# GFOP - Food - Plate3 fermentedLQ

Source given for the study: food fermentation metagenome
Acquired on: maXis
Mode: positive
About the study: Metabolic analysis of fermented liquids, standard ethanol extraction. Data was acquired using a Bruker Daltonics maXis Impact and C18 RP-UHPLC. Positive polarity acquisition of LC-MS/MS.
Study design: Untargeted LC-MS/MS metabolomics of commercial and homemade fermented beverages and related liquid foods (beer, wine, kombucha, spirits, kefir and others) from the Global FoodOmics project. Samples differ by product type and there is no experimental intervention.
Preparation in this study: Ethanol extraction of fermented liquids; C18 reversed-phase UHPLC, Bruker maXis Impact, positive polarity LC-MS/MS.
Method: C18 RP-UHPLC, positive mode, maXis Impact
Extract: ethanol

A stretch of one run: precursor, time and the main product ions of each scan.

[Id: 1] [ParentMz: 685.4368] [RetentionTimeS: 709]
#Ion m/z,Int. (%)
685.4368,100

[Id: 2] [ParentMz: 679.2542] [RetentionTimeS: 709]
#Ion m/z,Int. (%)
365.1366,100
337.1050,45
551.3257,28
607.3914,25
495.2659,23
663.4516,22
366.1399,19
608.3925,15
664.4562,11
338.1064,10
496.2699,10
552.3366,9

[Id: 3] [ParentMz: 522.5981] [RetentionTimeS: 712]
#Ion m/z,Int. (%)
522.5989,100
520.5828,3
207.0231,2

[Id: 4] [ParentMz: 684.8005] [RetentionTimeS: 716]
#Ion m/z,Int. (%)
366.1402,100
365.1359,77
671.1088,66
510.3340,58
339.1156,56
367.1444,53
337.1066,48
475.2942,48
135.0012,45
481.3050,38
338.1037,36
438.2944,35
671.4532,31
417.2442,30
191.0287,30
591.3597,30
184.9837,28
496.8289,27

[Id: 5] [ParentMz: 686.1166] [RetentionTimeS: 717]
#Ion m/z,Int. (%)
686.1202,100
337.1035,13
671.1136,9
409.2744,7
683.4323,7
533.3304,6
591.3733,6
559.5181,5
650.4102,5
467.3072,5
475.2980,4
394.2446,4
452.2925,4
417.2473,4
671.4558,4

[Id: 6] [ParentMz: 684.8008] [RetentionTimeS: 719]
#Ion m/z,Int. (%)
366.1430,100
671.1184,100
337.1092,96
670.7839,75
367.1440,65
452.2838,62
409.2637,57
417.2447,57
481.3065,51
423.2649,47
365.1383,45
475.2784,39
533.3340,39

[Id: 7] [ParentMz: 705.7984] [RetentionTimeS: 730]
#Ion m/z,Int. (%)
365.1371,100
705.7971,99
366.1402,19
394.2437,10
510.3274,8
337.1012,7
132.9884,6
690.4626,6
423.7669,6
533.3309,6
481.8112,5
690.1412,5
686.7894,5
475.2892,5
539.3454,5
510.8420,4
423.2617,4

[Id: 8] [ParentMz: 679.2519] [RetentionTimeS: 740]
#Ion m/z,Int. (%)
365.1372,100
337.1056,52
366.1411,19
338.1081,9
367.1472,4

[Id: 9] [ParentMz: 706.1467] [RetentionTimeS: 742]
#Ion m/z,Int. (%)
365.1358,100
706.1486,90
366.1408,23
337.1049,12
135.0022,6
160.0367,6
621.4312,4

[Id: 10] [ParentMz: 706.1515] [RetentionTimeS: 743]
#Ion m/z,Int. (%)
706.1484,100
365.1367,99
366.1371,17
337.1031,11
467.3169,7

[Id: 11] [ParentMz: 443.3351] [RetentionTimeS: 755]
#Ion m/z,Int. (%)
443.3363,100
207.0256,8
389.1772,8
191.0306,7
440.5071,5

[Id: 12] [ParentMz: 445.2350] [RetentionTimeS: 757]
#Ion m/z,Int. (%)
443.3332,100
445.2311,16
315.1068,12
207.0279,10
389.1698,7
184.9781,5
